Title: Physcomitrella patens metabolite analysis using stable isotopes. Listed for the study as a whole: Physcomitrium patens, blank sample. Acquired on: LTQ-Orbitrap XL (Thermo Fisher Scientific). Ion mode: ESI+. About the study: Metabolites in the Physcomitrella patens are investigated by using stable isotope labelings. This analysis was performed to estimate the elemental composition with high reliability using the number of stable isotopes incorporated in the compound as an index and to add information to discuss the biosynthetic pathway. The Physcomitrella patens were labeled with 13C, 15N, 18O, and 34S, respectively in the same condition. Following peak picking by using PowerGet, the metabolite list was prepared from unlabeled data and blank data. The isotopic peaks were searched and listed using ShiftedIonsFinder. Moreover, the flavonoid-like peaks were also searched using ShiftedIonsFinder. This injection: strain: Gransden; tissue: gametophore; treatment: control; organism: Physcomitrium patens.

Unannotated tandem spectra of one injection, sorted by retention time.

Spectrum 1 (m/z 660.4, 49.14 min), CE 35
ions = [(201.1, 18.4), (337.2, 27.9), (445.4, 7.8), (463.3, 100.0), (480.6, 7.8), (481.4, 40.9), (607.3, 12.8), (624.7, 3.6), (625.3, 8.4), (641.4, 6.9), (642.5, 6.6)]

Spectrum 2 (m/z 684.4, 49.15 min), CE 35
ions = [(543.5, 4.4), (544.4, 14.5), (666.5, 21.5), (667.3, 100.0)]

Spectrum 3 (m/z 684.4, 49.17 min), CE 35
ions = [(543.4, 17.7), (544.4, 3.2), (666.4, 100.0), (667.3, 19.4)]

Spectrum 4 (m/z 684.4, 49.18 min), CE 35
ions = [(543.6, 3.5), (544.4, 14.5), (667.3, 100.0)]

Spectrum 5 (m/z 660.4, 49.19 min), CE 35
ions = [(201.2, 18.8), (337.3, 21.3), (445.4, 7.4), (463.4, 100.0), (480.7, 8.4), (481.3, 39.8), (568.3, 3.8), (586.3, 3.0), (607.3, 13.0), (625.2, 10.3), (641.5, 6.8), (642.4, 6.6)]

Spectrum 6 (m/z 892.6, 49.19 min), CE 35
ions = [(309.3, 12.6), (363.0, 12.5), (392.5, 14.8), (449.2, 12.4), (575.3, 38.2), (580.4, 24.1), (601.3, 17.1), (665.4, 11.9), (674.0, 30.0), (709.5, 11.9), (719.3, 18.7), (730.3, 19.9), (765.3, 17.3), (777.6, 13.8), (794.6, 24.8), (810.8, 31.2), (829.4, 13.0), (832.7, 13.7), (843.3, 18.7), (845.8, 31.2), (873.6, 27.0), (874.4, 100.0)]

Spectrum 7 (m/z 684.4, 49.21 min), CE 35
ions = [(543.3, 16.9), (666.4, 100.0), (667.4, 16.5)]

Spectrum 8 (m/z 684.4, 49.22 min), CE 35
ions = [(544.4, 12.8), (667.2, 100.0)]

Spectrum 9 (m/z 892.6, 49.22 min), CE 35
ions = [(359.4, 37.1), (477.4, 36.7), (495.6, 49.2), (522.4, 32.3), (526.4, 37.9), (609.3, 43.1), (611.5, 35.0), (632.9, 39.3), (634.6, 30.3), (638.6, 42.6), (645.5, 46.0), (646.4, 33.0), (716.6, 30.8), (720.2, 41.8), (730.7, 30.5), (804.8, 44.4), (821.3, 35.2), (828.5, 32.6), (846.3, 49.4), (856.1, 39.1), (873.8, 51.8), (874.8, 100.0)]

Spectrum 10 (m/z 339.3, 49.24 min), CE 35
ions = [(210.2, 38.0), (252.3, 11.6), (280.2, 100.0)]

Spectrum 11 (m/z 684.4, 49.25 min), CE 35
ions = [(543.4, 18.2), (544.4, 3.5), (665.8, 8.1), (666.4, 100.0), (667.4, 16.5)]

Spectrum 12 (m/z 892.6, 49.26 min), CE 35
ions = [(271.3, 35.2), (448.1, 24.0), (479.3, 25.6), (553.4, 30.5), (575.4, 34.0), (593.2, 26.2), (608.6, 27.7), (611.7, 31.4), (614.6, 32.5), (689.8, 29.3), (691.7, 34.6), (719.8, 66.1), (720.5, 28.2), (730.6, 29.0), (774.7, 33.0), (803.9, 26.8), (831.9, 25.5), (833.2, 23.9), (848.3, 25.2), (856.7, 38.0), (874.0, 92.4), (875.0, 100.0)]

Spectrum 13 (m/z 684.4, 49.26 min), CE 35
ions = [(543.6, 3.9), (544.5, 15.2), (666.8, 28.3), (667.4, 100.0)]

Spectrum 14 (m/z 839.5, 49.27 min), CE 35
ions = [(471.5, 3.8), (483.3, 5.1), (539.2, 4.7), (545.2, 4.2), (561.4, 4.8), (563.5, 6.2), (565.6, 6.9), (577.4, 27.2), (579.4, 4.8), (585.4, 6.0), (595.3, 4.0), (659.4, 28.1), (675.3, 5.4), (676.9, 25.5), (677.5, 100.0), (685.4, 4.9), (703.5, 4.3), (721.1, 6.5), (725.3, 4.2), (739.5, 32.4), (803.4, 37.6), (821.4, 88.7)]

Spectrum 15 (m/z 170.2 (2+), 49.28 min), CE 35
ions = [(58.0, 25.3), (59.0, 39.2), (60.0, 15.4), (140.6, 10.9), (210.2, 5.3), (238.2, 40.4), (239.3, 4.6), (252.2, 100.0), (253.3, 14.3), (266.2, 7.5), (280.3, 28.9), (281.2, 6.4), (282.4, 3.5)]

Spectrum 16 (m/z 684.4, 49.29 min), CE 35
ions = [(543.4, 15.7), (666.3, 100.0), (667.3, 12.2)]

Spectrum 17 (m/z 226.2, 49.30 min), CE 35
ions = [(92.0, 5.0), (134.1, 46.1), (148.1, 3.6), (149.2, 11.7), (170.1, 100.0), (211.1, 5.5), (226.2, 32.7)]

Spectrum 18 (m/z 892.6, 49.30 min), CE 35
ions = [(329.1, 28.6), (419.6, 43.7), (559.4, 33.3), (560.2, 24.9), (566.6, 37.2), (575.1, 73.3), (592.8, 24.2), (601.5, 24.6), (603.4, 32.0), (604.7, 41.2), (632.4, 48.3), (675.2, 38.1), (681.3, 21.8), (730.8, 23.3), (758.3, 29.4), (788.1, 31.8), (792.1, 26.1), (793.9, 31.2), (856.4, 51.6), (859.9, 23.7), (873.5, 100.0), (874.4, 53.0)]

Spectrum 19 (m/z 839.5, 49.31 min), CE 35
ions = [(359.6, 5.5), (475.4, 6.1), (499.4, 4.9), (527.2, 5.6), (561.4, 4.3), (565.4, 5.6), (567.3, 4.5), (577.4, 19.1), (585.3, 8.4), (593.3, 5.8), (659.4, 63.5), (675.3, 6.8), (677.5, 97.2), (703.4, 8.1), (719.8, 5.2), (721.4, 14.1), (725.6, 4.7), (739.4, 52.2), (785.5, 10.5), (803.6, 42.7), (820.8, 14.2), (821.5, 100.0)]

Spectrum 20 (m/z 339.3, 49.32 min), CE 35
ions = [(210.2, 37.6), (252.4, 8.4), (280.2, 100.0)]

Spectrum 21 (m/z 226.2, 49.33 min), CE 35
ions = [(92.1, 4.3), (134.1, 43.5), (135.1, 5.0), (148.3, 6.0), (149.1, 10.7), (170.1, 100.0), (171.2, 14.1), (211.1, 4.9), (226.2, 56.0)]

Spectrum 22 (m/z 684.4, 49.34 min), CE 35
ions = [(543.5, 15.6), (666.4, 100.0)]

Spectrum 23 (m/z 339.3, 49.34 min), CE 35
ions = [(210.2, 39.7), (252.3, 11.2), (280.2, 100.0)]

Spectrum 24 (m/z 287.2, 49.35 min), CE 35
ions = [(86.1, 60.1), (112.1, 5.1), (126.2, 9.8), (130.0, 34.1), (132.0, 100.0), (144.1, 6.2), (146.2, 5.0), (159.2, 4.6), (182.1, 60.0), (189.1, 5.8), (200.1, 88.8), (203.3, 4.7), (209.8, 4.5), (213.2, 7.0), (227.5, 6.7), (228.1, 24.0), (229.2, 4.9), (230.9, 6.2), (241.2, 48.4), (245.2, 5.4), (269.2, 45.1), (287.1, 4.6)]

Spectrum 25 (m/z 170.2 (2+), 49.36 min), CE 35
ions = [(58.0, 21.8), (59.0, 41.2), (60.1, 16.7), (135.1, 7.4), (140.7, 11.0), (152.1, 10.5), (153.2, 6.8), (182.2, 3.2), (210.3, 3.1), (238.2, 38.4), (239.3, 5.4), (252.3, 100.0), (253.4, 12.8), (266.3, 6.4), (280.3, 30.4), (281.3, 9.5)]

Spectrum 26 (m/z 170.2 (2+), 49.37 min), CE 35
ions = [(58.0, 23.9), (59.0, 36.6), (60.0, 17.5), (135.1, 19.2), (140.7, 12.0), (152.1, 19.2), (153.2, 11.6), (182.2, 3.3), (210.1, 4.3), (238.2, 41.1), (239.2, 5.7), (252.2, 100.0), (253.3, 13.0), (266.2, 7.5), (280.3, 32.3), (281.2, 6.6), (282.3, 3.3)]

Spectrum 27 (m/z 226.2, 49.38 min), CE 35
ions = [(92.1, 4.0), (93.1, 3.1), (134.2, 30.8), (135.1, 33.8), (149.1, 8.3), (150.1, 9.3), (170.1, 35.0), (171.2, 100.0), (212.2, 7.9)]

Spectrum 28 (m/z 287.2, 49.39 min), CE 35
ions = [(86.1, 51.9), (97.2, 3.3), (112.1, 10.2), (121.1, 3.3), (126.2, 8.0), (130.1, 35.8), (132.2, 84.5), (144.1, 12.2), (161.0, 3.8), (182.2, 57.2), (188.3, 3.3), (189.2, 6.8), (200.1, 100.0), (210.0, 5.2), (227.3, 3.2), (228.2, 23.9), (229.2, 3.8), (231.2, 4.3), (241.2, 53.4), (259.2, 6.3), (269.2, 44.2), (287.2, 4.7)]

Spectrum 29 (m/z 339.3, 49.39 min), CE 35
ions = [(210.2, 39.4), (252.2, 10.9), (280.3, 100.0)]

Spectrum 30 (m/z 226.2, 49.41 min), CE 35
ions = [(92.0, 4.1), (93.1, 4.0), (134.1, 27.5), (135.1, 32.7), (149.1, 8.5), (150.1, 9.1), (170.1, 34.4), (171.1, 100.0), (212.1, 7.6)]
